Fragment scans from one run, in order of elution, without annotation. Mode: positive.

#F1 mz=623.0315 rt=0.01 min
mz <- c(331.9434, 393.9628, 413.9702, 415.9672, 455.9850, 475.9893, 477.9851, 540.0036, 558.0156, 623.0311)
intensity <- c(0.121, 0.219, 0.114, 0.127, 0.165, 0.183, 0.320, 0.940, 0.316, 1.000)

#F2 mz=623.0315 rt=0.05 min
mz <- c(351.9503, 393.9629, 413.9697, 415.9659, 455.9839, 475.9900, 477.9856, 540.0031, 558.0143, 623.0326)
intensity <- c(0.078, 0.170, 0.108, 0.107, 0.156, 0.172, 0.343, 0.831, 0.269, 1.000)

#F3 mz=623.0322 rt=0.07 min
mz <- c(331.9451, 393.9648, 413.9701, 415.9667, 455.9830, 475.9897, 477.9855, 540.0042, 558.0146, 623.0315)
intensity <- c(0.106, 0.201, 0.127, 0.110, 0.160, 0.196, 0.331, 0.969, 0.296, 1.000)

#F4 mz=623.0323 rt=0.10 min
mz <- c(393.9632, 413.9706, 415.9642, 455.9822, 475.9910, 477.9858, 540.0034, 541.0074, 558.0150, 623.0315)
intensity <- c(0.169, 0.107, 0.093, 0.168, 0.216, 0.315, 0.891, 0.109, 0.242, 1.000)

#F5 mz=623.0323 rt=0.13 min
mz <- c(351.9509, 393.9632, 415.9665, 455.9825, 475.9919, 477.9854, 540.0036, 541.0071, 558.0148, 623.0316)
intensity <- c(0.097, 0.158, 0.138, 0.133, 0.191, 0.340, 0.906, 0.113, 0.275, 1.000)

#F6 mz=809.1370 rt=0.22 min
mz <- c(84.9982, 91.0098, 127.0129, 145.0267, 146.0292, 163.0385, 164.0409, 307.0881, 325.1051, 405.0574)
intensity <- c(0.158, 0.213, 0.071, 0.537, 0.042, 1.000, 0.087, 0.073, 0.187, 0.066)

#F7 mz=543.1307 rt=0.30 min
mz <- c(203.0356, 245.0355, 347.0897, 365.0974, 366.1018, 381.0670, 541.1735, 543.1299)
intensity <- c(0.043, 0.024, 0.039, 1.000, 0.114, 0.069, 0.103, 0.640)

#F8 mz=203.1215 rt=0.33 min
mz <- c(70.0347, 84.0510, 98.0319, 98.0681, 100.0479, 112.0496, 114.0653, 126.0666, 143.0948, 203.1211)
intensity <- c(0.046, 0.187, 0.146, 0.125, 1.000, 0.041, 0.145, 0.283, 0.138, 0.055)

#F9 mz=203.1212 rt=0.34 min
mz <- c(70.0340, 72.0500, 84.0512, 98.0321, 98.0686, 100.0480, 114.0644, 126.0671, 143.0943, 144.0798)
intensity <- c(0.051, 0.052, 0.333, 0.179, 0.117, 1.000, 0.103, 0.229, 0.113, 0.046)

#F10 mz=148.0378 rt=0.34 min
mz <- c(82.0090, 84.0143, 84.0509, 84.9984, 86.0292, 108.0172, 109.0233, 119.0091, 133.0267, 135.0317)
intensity <- c(0.052, 1.000, 0.128, 0.062, 0.061, 0.080, 0.129, 0.114, 0.152, 0.044)

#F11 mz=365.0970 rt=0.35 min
mz <- c(116.0435, 130.0618, 148.0383, 150.0712, 203.0355, 216.1049, 281.0993, 283.1153, 347.0841, 365.0974)
intensity <- c(0.032, 0.061, 0.029, 0.049, 0.110, 0.047, 0.033, 0.055, 0.062, 1.000)

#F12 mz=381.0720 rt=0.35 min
mz <- c(116.0457, 148.0369, 150.0686, 156.0503, 175.0984, 198.0937, 216.1065, 217.1015, 297.1329, 345.1562)
intensity <- c(0.616, 0.261, 0.609, 0.245, 0.292, 0.317, 0.729, 0.372, 1.000, 0.258)

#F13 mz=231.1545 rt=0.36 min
mz <- c(70.0335, 84.0509, 100.0478, 114.0651, 116.0447, 127.0075, 130.0623, 158.0598, 184.0891, 231.1546)
intensity <- c(0.133, 0.162, 1.000, 0.146, 0.127, 0.259, 0.099, 0.158, 0.133, 0.155)

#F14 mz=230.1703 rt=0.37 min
mz <- c(70.0334, 72.0127, 84.0506, 100.0478, 101.0512, 114.0651, 127.0073, 149.0485, 184.0889, 230.1703)
intensity <- c(0.074, 0.051, 0.075, 1.000, 0.043, 0.138, 0.110, 0.057, 0.128, 0.112)

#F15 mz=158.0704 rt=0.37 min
mz <- c(68.0178, 70.0332, 71.0360, 85.0463, 95.0319, 110.0435, 112.0604, 113.0640, 141.0433, 158.0708)
intensity <- c(0.035, 0.584, 0.036, 0.096, 0.083, 0.026, 1.000, 0.045, 0.082, 0.356)

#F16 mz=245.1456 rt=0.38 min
mz <- c(70.0331, 84.0509, 112.0499, 114.0650, 115.0610, 116.0445, 158.0598, 158.1071, 203.1323, 245.1456)
intensity <- c(0.312, 0.129, 0.181, 0.164, 0.266, 0.578, 1.000, 0.486, 0.486, 0.596)

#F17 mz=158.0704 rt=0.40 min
mz <- c(70.0333, 71.0167, 84.0532, 85.0458, 95.0324, 98.0421, 112.0606, 113.0638, 141.0422, 158.0712)
intensity <- c(0.598, 0.030, 0.038, 0.073, 0.097, 0.031, 1.000, 0.061, 0.106, 0.331)

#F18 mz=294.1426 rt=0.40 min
mz <- c(86.0669, 128.0826, 132.0780, 143.0349, 161.0468, 212.1109, 230.1227, 231.1262, 258.1197, 276.1310)
intensity <- c(0.117, 0.105, 0.085, 0.077, 0.181, 0.295, 1.000, 0.093, 0.371, 0.219)

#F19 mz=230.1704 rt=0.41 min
mz <- c(70.0334, 100.0478, 113.0443, 138.0781, 139.0633, 141.0427, 159.0550, 166.0761, 184.0886, 212.0858)
intensity <- c(0.315, 0.618, 0.189, 0.112, 0.266, 0.236, 0.248, 0.131, 1.000, 0.129)

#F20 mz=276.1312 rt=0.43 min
mz <- c(86.0668, 88.0097, 112.0127, 128.0824, 132.0776, 143.0345, 161.0462, 212.1100, 230.1231, 258.1197)
intensity <- c(0.243, 0.164, 0.191, 0.226, 0.146, 0.163, 0.281, 0.460, 1.000, 0.212)

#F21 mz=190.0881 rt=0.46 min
mz <- c(67.0223, 70.0330, 71.0178, 84.0506, 94.0366, 95.0205, 112.0493, 118.0392, 130.0612, 146.0372)
intensity <- c(0.066, 0.042, 0.125, 0.079, 0.120, 0.084, 1.000, 0.056, 0.058, 0.546)

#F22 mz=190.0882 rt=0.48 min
mz <- c(70.0335, 71.0171, 84.0510, 85.0357, 94.0369, 95.0210, 112.0493, 118.0407, 130.0608, 146.0370)
intensity <- c(0.073, 0.088, 0.086, 0.058, 0.143, 0.104, 1.000, 0.084, 0.059, 0.710)

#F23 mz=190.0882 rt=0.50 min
mz <- c(67.0217, 70.0332, 71.0180, 84.0507, 85.0349, 94.0365, 95.0209, 112.0490, 118.0393, 146.0373)
intensity <- c(0.114, 0.083, 0.155, 0.155, 0.269, 0.150, 0.108, 1.000, 0.080, 0.832)

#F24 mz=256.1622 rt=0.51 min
mz <- c(98.0318, 124.0872, 127.0614, 152.0846, 169.1126, 170.1164, 195.0934, 197.1099, 198.1136, 256.1616)
intensity <- c(0.274, 0.104, 0.146, 0.226, 0.747, 0.060, 0.056, 1.000, 0.108, 0.151)

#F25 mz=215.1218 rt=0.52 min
mz <- c(70.0332, 72.0491, 84.0510, 97.0480, 116.0446, 125.0460, 126.0478, 140.0470, 153.0435, 195.0598)
intensity <- c(0.334, 0.622, 0.212, 0.051, 1.000, 0.808, 0.069, 0.060, 0.071, 0.066)

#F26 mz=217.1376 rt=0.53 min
mz <- c(70.0330, 72.0491, 84.0509, 116.0444, 117.0487, 126.0671, 128.0452, 130.0396, 158.0383, 183.9876)
intensity <- c(0.280, 1.000, 0.409, 0.733, 0.075, 0.117, 0.093, 0.176, 0.113, 0.094)

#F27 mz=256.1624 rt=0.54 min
mz <- c(98.0315, 112.0602, 124.0863, 127.0617, 152.0844, 169.1127, 170.1142, 197.1098, 198.1130, 256.1616)
intensity <- c(0.217, 0.128, 0.102, 0.121, 0.171, 0.699, 0.062, 1.000, 0.089, 0.135)

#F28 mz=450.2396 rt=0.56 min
mz <- c(84.0507, 126.0664, 150.0686, 196.0780, 221.1121, 227.1226, 320.1866, 366.1942, 367.1972, 396.2057)
intensity <- c(0.291, 0.729, 0.183, 0.311, 0.161, 0.178, 0.327, 1.000, 0.250, 0.385)

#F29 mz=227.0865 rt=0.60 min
mz <- c(70.0331, 84.0145, 84.0506, 116.0443, 133.0605, 134.0719, 146.0738, 164.0862, 180.0813, 181.0776)
intensity <- c(0.381, 1.000, 0.077, 0.814, 0.070, 0.079, 0.082, 0.087, 0.118, 0.177)

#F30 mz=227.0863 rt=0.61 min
mz <- c(70.0331, 84.0147, 116.0444, 125.0453, 133.0580, 134.0717, 146.0742, 164.0854, 180.0815, 181.0774)
intensity <- c(0.407, 1.000, 0.744, 0.065, 0.057, 0.117, 0.091, 0.112, 0.068, 0.240)

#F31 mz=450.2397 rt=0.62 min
mz <- c(84.0510, 126.0664, 150.0686, 196.0792, 227.0872, 227.1227, 320.1865, 366.1936, 367.1967, 396.2060)
intensity <- c(0.273, 0.697, 0.157, 0.303, 0.200, 0.146, 0.288, 1.000, 0.236, 0.315)

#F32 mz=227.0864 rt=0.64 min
mz <- c(70.0333, 84.0145, 84.0512, 116.0445, 124.0502, 134.0721, 164.0869, 179.0780, 180.0829, 181.0772)
intensity <- c(0.439, 1.000, 0.071, 0.712, 0.063, 0.106, 0.076, 0.070, 0.077, 0.184)

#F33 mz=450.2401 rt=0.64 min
mz <- c(84.0509, 116.0445, 126.0664, 196.0777, 227.0869, 227.1219, 320.1867, 366.1936, 367.1981, 396.2049)
intensity <- c(0.295, 0.265, 0.568, 0.314, 0.452, 0.219, 0.354, 1.000, 0.208, 0.355)

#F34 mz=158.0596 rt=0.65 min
mz <- c(84.0151, 84.9804, 97.9763, 100.0477, 111.9948, 112.0488, 113.0027, 114.0047, 139.9927, 158.0583)
intensity <- c(0.124, 0.028, 0.025, 0.073, 0.341, 0.091, 1.000, 0.033, 0.073, 0.051)

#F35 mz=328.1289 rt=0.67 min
mz <- c(84.0519, 120.0556, 132.0563, 161.0477, 166.0649, 195.0941, 246.0982, 264.1094, 292.1058, 310.1157)
intensity <- c(0.168, 0.622, 0.635, 0.166, 0.237, 0.611, 0.348, 1.000, 0.620, 0.270)

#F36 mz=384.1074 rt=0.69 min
mz <- c(136.0379, 162.0560, 163.0585, 188.0376, 192.0324, 206.0487, 234.0467, 252.0580, 253.0607, 384.1071)
intensity <- c(0.151, 0.221, 0.027, 0.153, 0.144, 0.104, 0.143, 1.000, 0.117, 0.034)

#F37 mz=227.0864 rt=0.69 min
mz <- c(70.0333, 84.0143, 84.0506, 116.0438, 121.0508, 128.0454, 134.0726, 135.0681, 179.0821, 181.0775)
intensity <- c(0.369, 1.000, 0.175, 0.468, 0.197, 0.200, 0.114, 0.157, 0.138, 0.182)

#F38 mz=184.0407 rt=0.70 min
mz <- c(78.9870, 91.0240, 95.0286, 96.0159, 97.0000, 121.0406, 123.0308, 124.9982, 137.0458, 165.0269)
intensity <- c(0.385, 0.073, 0.072, 0.130, 0.400, 0.128, 0.093, 1.000, 0.088, 0.211)

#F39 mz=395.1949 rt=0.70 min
mz <- c(132.0778, 136.0497, 184.0401, 187.1256, 200.0751, 215.1217, 233.1352, 311.1485, 341.1593, 393.2029)
intensity <- c(0.381, 0.233, 0.249, 0.233, 0.222, 0.356, 0.295, 1.000, 0.401, 0.353)

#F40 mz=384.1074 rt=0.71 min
mz <- c(136.0376, 148.0386, 162.0559, 188.0372, 192.0328, 206.0491, 234.0462, 252.0580, 253.0608, 384.1067)
intensity <- c(0.135, 0.021, 0.257, 0.158, 0.148, 0.107, 0.158, 1.000, 0.104, 0.031)

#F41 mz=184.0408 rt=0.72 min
mz <- c(78.9873, 91.0253, 96.0165, 97.0005, 108.0168, 124.9981, 126.0015, 136.0513, 137.0487, 165.0258)
intensity <- c(0.435, 0.065, 0.120, 0.406, 0.053, 1.000, 0.063, 0.051, 0.058, 0.098)

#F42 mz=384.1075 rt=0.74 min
mz <- c(136.0378, 148.0390, 162.0561, 188.0377, 192.0328, 206.0495, 234.0462, 252.0580, 253.0603, 384.1064)
intensity <- c(0.148, 0.030, 0.251, 0.158, 0.150, 0.103, 0.164, 1.000, 0.111, 0.031)

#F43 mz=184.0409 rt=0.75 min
mz <- c(78.9873, 80.0197, 84.0517, 96.0159, 96.9993, 108.0177, 124.9984, 137.0494, 165.0280, 184.0404)
intensity <- c(0.280, 0.060, 0.081, 0.103, 0.304, 0.090, 1.000, 0.045, 0.128, 0.046)

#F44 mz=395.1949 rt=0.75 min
mz <- c(132.0772, 136.0161, 184.0426, 200.0726, 215.1212, 233.1339, 236.0953, 311.1496, 341.1599, 359.1716)
intensity <- c(0.293, 0.152, 0.267, 0.175, 0.185, 0.253, 0.203, 1.000, 0.329, 0.160)

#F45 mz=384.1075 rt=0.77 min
mz <- c(136.0381, 162.0561, 163.0595, 188.0373, 192.0328, 206.0491, 234.0466, 252.0581, 253.0610, 384.1084)
intensity <- c(0.154, 0.274, 0.027, 0.178, 0.171, 0.111, 0.159, 1.000, 0.119, 0.033)

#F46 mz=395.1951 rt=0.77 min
mz <- c(132.0780, 136.0158, 140.0471, 152.0485, 184.0401, 218.0852, 233.1346, 311.1479, 312.1524, 341.1613)
intensity <- c(0.342, 0.248, 0.226, 0.222, 0.265, 0.240, 0.300, 1.000, 0.228, 0.239)

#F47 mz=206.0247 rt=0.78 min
mz <- c(103.0277, 128.0237, 129.0297, 130.0405, 146.0369, 149.0230, 158.0376, 162.0337, 166.0512, 176.0490)
intensity <- c(0.154, 1.000, 0.157, 0.366, 0.398, 0.188, 0.351, 0.161, 0.407, 0.420)

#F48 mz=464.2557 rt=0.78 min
mz <- c(126.0658, 164.0847, 178.1026, 189.1039, 194.0989, 230.1221, 267.1196, 380.2092, 392.2109, 410.2208)
intensity <- c(0.802, 0.417, 0.500, 0.400, 0.902, 0.499, 0.501, 1.000, 0.370, 0.703)

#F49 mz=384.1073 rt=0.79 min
mz <- c(120.0555, 136.0381, 162.0560, 188.0377, 192.0326, 206.0502, 234.0460, 235.0502, 252.0582, 253.0613)
intensity <- c(0.026, 0.153, 0.259, 0.161, 0.157, 0.114, 0.203, 0.024, 1.000, 0.128)

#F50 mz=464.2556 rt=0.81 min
mz <- c(126.0665, 164.0862, 178.1025, 189.1045, 194.0987, 196.1134, 230.1237, 267.1199, 380.2094, 410.2209)
intensity <- c(0.666, 0.363, 0.470, 0.345, 0.795, 0.275, 0.451, 0.389, 1.000, 0.688)

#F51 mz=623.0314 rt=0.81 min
mz <- c(331.9439, 393.9636, 413.9704, 415.9667, 455.9818, 475.9899, 477.9855, 540.0042, 558.0167, 623.0315)
intensity <- c(0.084, 0.165, 0.093, 0.090, 0.154, 0.177, 0.300, 0.841, 0.289, 1.000)

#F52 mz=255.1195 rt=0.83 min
mz <- c(84.0505, 94.0355, 120.0552, 133.0640, 134.0714, 146.0728, 148.0891, 149.0931, 158.0742, 175.1027)
intensity <- c(0.104, 0.065, 0.109, 0.110, 0.071, 0.066, 1.000, 0.082, 0.121, 0.295)

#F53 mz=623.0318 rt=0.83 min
mz <- c(393.9637, 413.9718, 415.9659, 455.9831, 475.9885, 477.9847, 540.0038, 541.0054, 558.0150, 623.0314)
intensity <- c(0.181, 0.114, 0.128, 0.165, 0.167, 0.345, 0.876, 0.094, 0.295, 1.000)

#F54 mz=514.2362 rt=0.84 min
mz <- c(84.0507, 126.0664, 221.1126, 260.0774, 267.1208, 290.0905, 291.1218, 430.1915, 431.1953, 460.2030)
intensity <- c(0.220, 0.702, 0.151, 0.414, 0.193, 0.167, 0.184, 1.000, 0.311, 0.413)

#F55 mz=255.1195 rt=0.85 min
mz <- c(84.0508, 94.0370, 120.0550, 133.0639, 146.0734, 148.0894, 149.0920, 158.0747, 175.1025, 176.0876)
intensity <- c(0.136, 0.070, 0.112, 0.083, 0.068, 1.000, 0.085, 0.112, 0.271, 0.057)

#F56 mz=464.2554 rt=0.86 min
mz <- c(126.0664, 164.0857, 178.1025, 189.1051, 194.0987, 230.1229, 267.1207, 380.2096, 392.2113, 410.2209)
intensity <- c(0.958, 0.400, 0.676, 0.448, 0.883, 0.437, 0.576, 1.000, 0.304, 0.807)

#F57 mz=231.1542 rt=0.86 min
mz <- c(69.0376, 70.0334, 72.0489, 84.0509, 86.0665, 116.0456, 126.0669, 127.0084, 138.0679, 185.0531)
intensity <- c(0.171, 0.294, 0.063, 0.203, 1.000, 0.279, 0.053, 0.074, 0.120, 0.080)

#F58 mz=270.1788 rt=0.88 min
mz <- c(98.0317, 138.1042, 141.0782, 166.1018, 183.1295, 184.1338, 211.1264, 212.1295, 253.1515, 270.1783)
intensity <- c(0.264, 0.116, 0.091, 0.176, 0.633, 0.056, 1.000, 0.078, 0.050, 0.175)

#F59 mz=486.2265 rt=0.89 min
mz <- c(145.0375, 172.0509, 198.0702, 202.0640, 216.0809, 259.0907, 271.0901, 299.0861, 342.1305, 370.1285)
intensity <- c(0.478, 0.448, 0.379, 0.523, 0.630, 0.383, 0.477, 1.000, 0.538, 0.663)

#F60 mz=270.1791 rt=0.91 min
mz <- c(98.0319, 113.0812, 138.1041, 141.0786, 166.1014, 183.1297, 184.1322, 211.1266, 212.1298, 270.1788)
intensity <- c(0.279, 0.075, 0.118, 0.126, 0.157, 0.718, 0.065, 1.000, 0.096, 0.173)

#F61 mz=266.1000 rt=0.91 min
mz <- c(95.0318, 98.0322, 183.1298, 190.0786, 202.0793, 203.0827, 211.1270, 220.0912, 236.0874, 248.0882)
intensity <- c(0.076, 0.074, 0.196, 0.245, 1.000, 0.085, 0.170, 0.214, 0.085, 0.191)

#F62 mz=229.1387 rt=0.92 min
mz <- c(69.0386, 70.0330, 72.0495, 84.0504, 86.0666, 110.0457, 116.0441, 120.0553, 121.0423, 185.0518)
intensity <- c(0.135, 0.326, 0.143, 0.122, 0.751, 0.096, 1.000, 0.076, 0.074, 0.120)

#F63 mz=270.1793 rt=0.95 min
mz <- c(98.0322, 113.0807, 138.1040, 141.0790, 166.1017, 183.1298, 184.1330, 211.1265, 212.1302, 270.1786)
intensity <- c(0.222, 0.057, 0.079, 0.104, 0.098, 0.708, 0.056, 1.000, 0.090, 0.152)

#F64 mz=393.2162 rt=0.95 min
mz <- c(150.0688, 164.0858, 182.0976, 198.0945, 212.1101, 216.1060, 230.1229, 309.1700, 339.1820, 357.1925)
intensity <- c(0.279, 0.272, 0.185, 0.207, 0.201, 0.690, 0.457, 1.000, 0.181, 0.317)

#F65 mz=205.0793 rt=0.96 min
mz <- c(115.0279, 118.0393, 130.0403, 132.0565, 142.0419, 143.0496, 144.0574, 146.0371, 159.0702, 170.0392)
intensity <- c(0.177, 1.000, 0.163, 0.277, 0.209, 0.387, 0.401, 0.906, 0.134, 0.191)

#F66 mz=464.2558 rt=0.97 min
mz <- c(84.0509, 126.0666, 164.0856, 210.0948, 221.1115, 241.1389, 334.2031, 380.2103, 381.2136, 410.2210)
intensity <- c(0.248, 0.708, 0.160, 0.256, 0.155, 0.194, 0.307, 1.000, 0.229, 0.327)

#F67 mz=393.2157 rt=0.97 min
mz <- c(150.0686, 164.0855, 182.0975, 198.0942, 212.1110, 216.1065, 230.1232, 309.1694, 339.1819, 357.1923)
intensity <- c(0.475, 0.245, 0.231, 0.270, 0.197, 0.771, 0.468, 1.000, 0.211, 0.311)

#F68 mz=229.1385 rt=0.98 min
mz <- c(69.0380, 70.0332, 72.0481, 84.0508, 86.0668, 110.0429, 116.0447, 117.0479, 120.0538, 127.0061)
intensity <- c(0.021, 0.300, 0.027, 0.038, 0.525, 0.035, 1.000, 0.026, 0.021, 0.022)

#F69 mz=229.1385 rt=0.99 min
mz <- c(70.0333, 72.0487, 84.0516, 86.0672, 87.0695, 116.0443, 117.0472, 127.0066)
intensity <- c(0.270, 0.035, 0.024, 0.384, 0.021, 1.000, 0.030, 0.025)

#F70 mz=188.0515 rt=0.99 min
mz <- c(91.0252, 115.0278, 117.0308, 118.0391, 119.0411, 142.0415, 143.0493, 144.0567, 146.0369, 170.0393)
intensity <- c(0.276, 0.428, 0.130, 1.000, 0.076, 0.260, 0.793, 0.316, 0.312, 0.120)

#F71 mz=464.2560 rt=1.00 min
mz <- c(84.0507, 126.0663, 164.0867, 210.0947, 221.1115, 240.1069, 334.2019, 380.2098, 381.2126, 410.2213)
intensity <- c(0.178, 0.486, 0.163, 0.286, 0.139, 0.125, 0.323, 1.000, 0.251, 0.295)

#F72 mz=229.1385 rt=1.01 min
mz <- c(70.0330, 84.0504, 86.0669, 87.0700, 116.0443, 117.0455, 154.9196)
intensity <- c(0.347, 0.030, 0.415, 0.025, 1.000, 0.028, 0.021)

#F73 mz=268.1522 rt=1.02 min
mz <- c(84.0512, 125.0458, 154.0511, 181.1132, 183.1293, 209.1106, 210.1147, 211.1270, 226.1386, 268.1523)
intensity <- c(0.049, 0.474, 0.088, 0.148, 0.087, 1.000, 0.090, 0.120, 0.199, 0.049)

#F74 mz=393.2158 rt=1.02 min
mz <- c(150.0686, 164.0862, 198.0944, 212.1107, 216.1062, 230.1222, 309.1692, 310.1732, 339.1804, 357.1938)
intensity <- c(0.471, 0.209, 0.203, 0.169, 0.480, 0.401, 1.000, 0.165, 0.139, 0.188)

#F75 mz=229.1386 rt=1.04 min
mz <- c(70.0332, 84.0511, 85.0086, 86.0668, 113.0801, 116.0443, 117.0478, 141.0785)
intensity <- c(0.401, 0.030, 0.020, 0.505, 0.028, 1.000, 0.041, 0.039)

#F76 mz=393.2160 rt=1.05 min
mz <- c(150.0692, 164.0862, 198.0939, 212.1098, 216.1063, 230.1226, 307.1539, 309.1693, 310.1720, 339.1812)
intensity <- c(0.429, 0.182, 0.161, 0.146, 0.462, 0.509, 0.155, 1.000, 0.154, 0.129)

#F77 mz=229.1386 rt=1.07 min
mz <- c(70.0334, 85.0100, 86.0663, 96.0523, 113.0078, 113.0808, 116.0444, 141.0786, 169.0758, 211.0890)
intensity <- c(0.325, 0.212, 0.440, 0.059, 0.209, 0.250, 1.000, 0.398, 0.053, 0.062)

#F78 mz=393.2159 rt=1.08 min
mz <- c(150.0685, 164.0856, 198.0953, 212.1100, 216.1066, 230.1228, 307.1534, 309.1684, 355.1782, 357.1913)
intensity <- c(0.513, 0.352, 0.196, 0.273, 0.352, 0.662, 0.223, 1.000, 0.149, 0.170)

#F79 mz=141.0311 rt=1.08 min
mz <- c(67.0223, 70.9800, 97.0005, 98.0094, 126.0059, 127.0092, 141.0307)
intensity <- c(0.021, 0.075, 0.113, 0.048, 1.000, 0.093, 0.169)

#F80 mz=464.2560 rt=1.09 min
mz <- c(84.0506, 126.0664, 164.0856, 210.0954, 240.1081, 241.1400, 334.2024, 380.2102, 381.2134, 410.2220)
intensity <- c(0.313, 0.773, 0.162, 0.451, 0.175, 0.182, 0.263, 1.000, 0.249, 0.405)

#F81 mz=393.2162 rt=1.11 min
mz <- c(150.0683, 164.0866, 198.0956, 212.1107, 216.1055, 230.1224, 307.1542, 309.1702, 310.1733, 355.1753)
intensity <- c(0.435, 0.292, 0.162, 0.305, 0.302, 1.000, 0.336, 0.931, 0.200, 0.181)

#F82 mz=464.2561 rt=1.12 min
mz <- c(84.0508, 126.0663, 210.0948, 221.1117, 240.1073, 241.1385, 334.2027, 380.2104, 381.2134, 410.2223)
intensity <- c(0.349, 0.824, 0.453, 0.153, 0.217, 0.144, 0.238, 1.000, 0.247, 0.419)

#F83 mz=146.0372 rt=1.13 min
mz <- c(77.0076, 91.0253, 104.0219, 105.0174, 117.0301, 118.0389, 123.9897, 128.0240, 129.0213, 146.0368)
intensity <- c(0.047, 0.148, 0.095, 0.031, 0.060, 0.095, 0.032, 0.086, 0.022, 1.000)

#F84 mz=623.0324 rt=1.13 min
mz <- c(393.9623, 413.9697, 415.9639, 455.9831, 475.9895, 477.9847, 540.0037, 541.0063, 558.0148, 623.0308)
intensity <- c(0.138, 0.118, 0.119, 0.154, 0.198, 0.295, 0.909, 0.102, 0.334, 1.000)

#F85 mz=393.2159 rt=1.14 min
mz <- c(150.0689, 164.0854, 212.1104, 216.1064, 230.1227, 234.1189, 307.1532, 309.1692, 310.1736, 355.1803)
intensity <- c(0.352, 0.271, 0.228, 0.276, 1.000, 0.130, 0.281, 0.589, 0.155, 0.170)

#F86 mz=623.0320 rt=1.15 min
mz <- c(393.9646, 413.9695, 415.9647, 455.9839, 475.9874, 477.9845, 540.0037, 541.0072, 558.0145, 623.0310)
intensity <- c(0.228, 0.151, 0.135, 0.185, 0.215, 0.366, 1.000, 0.117, 0.306, 0.990)

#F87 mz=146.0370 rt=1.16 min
mz <- c(77.0083, 91.0250, 95.0210, 104.0221, 105.0199, 117.0323, 118.0391, 128.0242, 129.0243, 146.0372)
intensity <- c(0.095, 0.157, 0.024, 0.089, 0.049, 0.098, 0.062, 0.122, 0.037, 1.000)

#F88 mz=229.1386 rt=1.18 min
mz <- c(70.0332, 72.0495, 85.0083, 86.0661, 116.0442, 127.0092, 139.0627, 141.0796, 183.0555, 210.0549)
intensity <- c(0.414, 0.308, 0.078, 0.484, 1.000, 0.067, 0.158, 0.196, 0.069, 0.089)

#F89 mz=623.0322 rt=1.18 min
mz <- c(393.9632, 413.9706, 415.9675, 455.9819, 475.9907, 477.9843, 540.0047, 541.0049, 558.0156, 623.0319)
intensity <- c(0.173, 0.128, 0.081, 0.122, 0.206, 0.300, 0.858, 0.080, 0.317, 1.000)

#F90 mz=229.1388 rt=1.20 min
mz <- c(70.0328, 72.0491, 84.0512, 86.0669, 113.0073, 113.0814, 116.0446, 139.0628, 141.0782, 210.0578)
intensity <- c(0.477, 0.617, 0.183, 0.756, 0.129, 0.246, 1.000, 0.233, 0.412, 0.161)

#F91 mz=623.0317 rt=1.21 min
mz <- c(351.9519, 393.9629, 413.9719, 415.9664, 455.9808, 475.9898, 477.9842, 540.0033, 558.0129, 623.0319)
intensity <- c(0.088, 0.198, 0.114, 0.140, 0.156, 0.182, 0.317, 0.932, 0.336, 1.000)

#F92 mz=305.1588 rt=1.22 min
mz <- c(82.0351, 84.0491, 100.0480, 105.0437, 130.0400, 146.0593, 158.0983, 216.0870, 259.1497, 264.0784)
intensity <- c(0.161, 0.222, 1.000, 0.225, 0.146, 0.234, 0.188, 0.132, 0.165, 0.084)

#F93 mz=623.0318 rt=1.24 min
mz <- c(393.9646, 413.9712, 415.9658, 455.9820, 475.9904, 477.9850, 540.0029, 541.0058, 558.0135, 623.0313)
intensity <- c(0.204, 0.117, 0.118, 0.159, 0.190, 0.311, 0.933, 0.085, 0.291, 1.000)

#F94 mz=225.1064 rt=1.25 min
mz <- c(84.0503, 106.0395, 120.0532, 134.0723, 135.0749, 139.0654, 161.0855, 162.0869, 179.0953, 197.1095)
intensity <- c(0.079, 0.049, 0.071, 1.000, 0.101, 0.041, 0.159, 0.044, 0.043, 0.041)

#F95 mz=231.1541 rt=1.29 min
mz <- c(70.0331, 72.0488, 84.0502, 85.0095, 86.0666, 113.0098, 113.0806, 116.0443, 132.0772, 141.0785)
intensity <- c(0.414, 0.697, 0.191, 0.553, 0.371, 0.252, 0.638, 0.572, 0.162, 1.000)

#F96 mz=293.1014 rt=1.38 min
mz <- c(86.0649, 120.0562, 130.0398, 132.0208, 158.0377, 160.0562, 166.0340, 176.0502, 201.0843, 247.0907)
intensity <- c(0.079, 0.167, 0.484, 0.168, 1.000, 0.076, 0.079, 0.143, 0.328, 0.199)

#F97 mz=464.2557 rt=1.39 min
mz <- c(84.0508, 126.0662, 164.0854, 210.0952, 221.1130, 240.1087, 334.1996, 380.2104, 381.2145, 410.2210)
intensity <- c(0.288, 0.791, 0.147, 0.532, 0.219, 0.235, 0.227, 1.000, 0.211, 0.377)

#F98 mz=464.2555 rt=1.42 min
mz <- c(84.0503, 126.0664, 164.0861, 210.0948, 221.1127, 240.1084, 334.2032, 380.2104, 381.2148, 410.2224)
intensity <- c(0.281, 0.628, 0.161, 0.468, 0.164, 0.149, 0.224, 1.000, 0.193, 0.245)

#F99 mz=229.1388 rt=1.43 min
mz <- c(84.0505, 94.0358, 113.0804, 116.0439, 122.0323, 140.0483, 141.0782, 183.0701, 210.0585, 211.0664)
intensity <- c(0.067, 0.072, 0.106, 0.202, 0.081, 0.107, 0.156, 0.075, 1.000, 0.108)

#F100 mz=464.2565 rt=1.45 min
mz <- c(84.0514, 126.0662, 164.0870, 210.0950, 221.1121, 240.1092, 334.2013, 380.2101, 381.2112, 410.2216)
intensity <- c(0.190, 0.483, 0.145, 0.299, 0.128, 0.163, 0.197, 1.000, 0.206, 0.239)

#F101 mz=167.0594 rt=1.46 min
mz <- c(80.0191, 84.9291, 103.0263, 108.0415, 120.0550, 121.0492, 122.0576, 123.0669, 153.9723, 167.0574)
intensity <- c(0.093, 0.206, 0.072, 0.348, 0.187, 1.000, 0.505, 0.139, 0.136, 0.076)

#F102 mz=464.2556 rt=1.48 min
mz <- c(84.0511, 126.0663, 164.0843, 210.0948, 240.1080, 312.1797, 334.2015, 380.2097, 381.2140, 410.2224)
intensity <- c(0.181, 0.618, 0.133, 0.353, 0.167, 0.113, 0.194, 1.000, 0.225, 0.362)

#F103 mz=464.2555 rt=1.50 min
mz <- c(84.0509, 126.0661, 164.0863, 210.0954, 221.1115, 334.2045, 362.1949, 380.2095, 381.2126, 410.2208)
intensity <- c(0.365, 0.840, 0.233, 0.509, 0.188, 0.217, 0.181, 1.000, 0.224, 0.334)

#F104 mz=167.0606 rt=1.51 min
mz <- c(80.0187, 84.9290, 93.0139, 103.0274, 107.0353, 108.0407, 120.0564, 121.0505, 122.0579, 167.0622)
intensity <- c(0.102, 0.272, 0.089, 0.086, 0.058, 0.249, 0.077, 1.000, 0.407, 0.133)

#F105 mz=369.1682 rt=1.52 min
mz <- c(70.0341, 99.0626, 116.0451, 117.0465, 127.0623, 155.0565, 173.0700, 186.0808, 197.0728, 198.0749)
intensity <- c(0.129, 0.091, 0.461, 0.052, 0.390, 0.098, 0.269, 0.060, 1.000, 0.071)

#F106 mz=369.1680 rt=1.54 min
mz <- c(116.0444, 120.0538, 127.0616, 128.0644, 130.0614, 155.0599, 173.0696, 197.0729, 236.0857, 351.1537)
intensity <- c(0.447, 0.094, 0.309, 0.077, 0.058, 0.188, 0.174, 1.000, 0.058, 0.075)

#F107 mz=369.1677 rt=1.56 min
mz <- c(70.0332, 116.0448, 127.0609, 155.0582, 170.0243, 173.0701, 197.0736, 198.0771, 254.1046, 270.0954)
intensity <- c(0.060, 0.450, 0.327, 0.078, 0.060, 0.177, 1.000, 0.144, 0.076, 0.051)

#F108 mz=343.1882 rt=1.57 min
mz <- c(70.0328, 84.0522, 86.0669, 124.0524, 143.0953, 169.0790, 173.0710, 183.0591, 183.0931, 310.1381)
intensity <- c(0.139, 0.065, 0.203, 0.066, 0.171, 0.085, 1.000, 0.073, 0.068, 0.070)

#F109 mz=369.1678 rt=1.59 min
mz <- c(70.0334, 99.0634, 116.0449, 127.0612, 128.0634, 155.0599, 173.0710, 193.0803, 197.0730, 198.0767)
intensity <- c(0.062, 0.063, 0.299, 0.292, 0.042, 0.123, 0.274, 0.039, 1.000, 0.074)

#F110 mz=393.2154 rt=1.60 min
mz <- c(150.0677, 198.0930, 212.1095, 216.1058, 230.1212, 294.0950, 307.1536, 309.1692, 355.1799, 391.1507)
intensity <- c(0.576, 0.233, 0.195, 0.458, 1.000, 0.479, 0.371, 0.652, 0.273, 1.000)

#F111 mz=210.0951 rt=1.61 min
mz <- c(84.0507, 84.9306, 96.0165, 97.0189, 135.0671, 138.1027, 147.0691, 150.0662, 181.0746, 210.0946)
intensity <- c(0.044, 0.064, 1.000, 0.078, 0.041, 0.058, 0.113, 0.033, 0.065, 0.440)

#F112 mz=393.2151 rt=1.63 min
mz <- c(150.0686, 164.0877, 212.1140, 216.1069, 230.1218, 294.0945, 307.1523, 309.1696, 355.1752, 391.1511)
intensity <- c(0.454, 0.281, 0.256, 0.484, 1.000, 0.262, 0.393, 0.571, 0.298, 0.749)

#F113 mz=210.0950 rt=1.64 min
mz <- c(95.0323, 96.0161, 97.0194, 98.0334, 121.0494, 135.0683, 147.0665, 163.0658, 181.0763, 210.0947)
intensity <- c(0.049, 1.000, 0.049, 0.050, 0.068, 0.080, 0.118, 0.117, 0.161, 0.270)

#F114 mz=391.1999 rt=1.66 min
mz <- c(84.0514, 150.0695, 198.0956, 216.1081, 230.1228, 231.1236, 294.0929, 307.1534, 309.1683, 355.1771)
intensity <- c(0.152, 0.211, 0.162, 0.161, 1.000, 0.153, 0.220, 0.313, 0.338, 0.265)

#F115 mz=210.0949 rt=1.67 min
mz <- c(70.0339, 96.0155, 119.0359, 121.0515, 135.0667, 147.0693, 163.0656, 181.0780, 193.0797, 210.0948)
intensity <- c(0.052, 1.000, 0.054, 0.081, 0.113, 0.107, 0.125, 0.194, 0.073, 0.291)

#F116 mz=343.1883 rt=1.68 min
mz <- c(70.0328, 86.0679, 87.0706, 129.0789, 143.0951, 144.0414, 160.0555, 173.0497, 173.0714, 252.1435)
intensity <- c(0.344, 0.278, 0.087, 0.077, 0.196, 0.081, 0.078, 0.086, 1.000, 0.078)

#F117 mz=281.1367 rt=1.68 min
mz <- c(84.9290, 109.0512, 120.0548, 130.0423, 136.0544, 138.0315, 147.0687, 148.0730, 195.0943, 281.1369)
intensity <- c(0.047, 0.059, 0.068, 0.055, 0.043, 0.052, 1.000, 0.132, 0.060, 0.788)

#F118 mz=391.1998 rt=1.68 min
mz <- c(150.0669, 212.1103, 216.1067, 229.1386, 230.1226, 231.1238, 307.1530, 309.1684, 337.1667, 355.1801)
intensity <- c(0.210, 0.170, 0.226, 0.112, 1.000, 0.146, 0.428, 0.395, 0.112, 0.255)

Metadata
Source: Amycolatopsis sp. AA4
Mass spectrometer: impact HD
Genome: CP024894
Method: C18 reversed phase, positive ESI, Q-TOF (impact HD)
Strain: AA4
Medium: ISP2 agar
Extract: 50% methanol in water
Time: 4 days
Dataset: Amycolatopsis sp AA4 - small dataset
Accession: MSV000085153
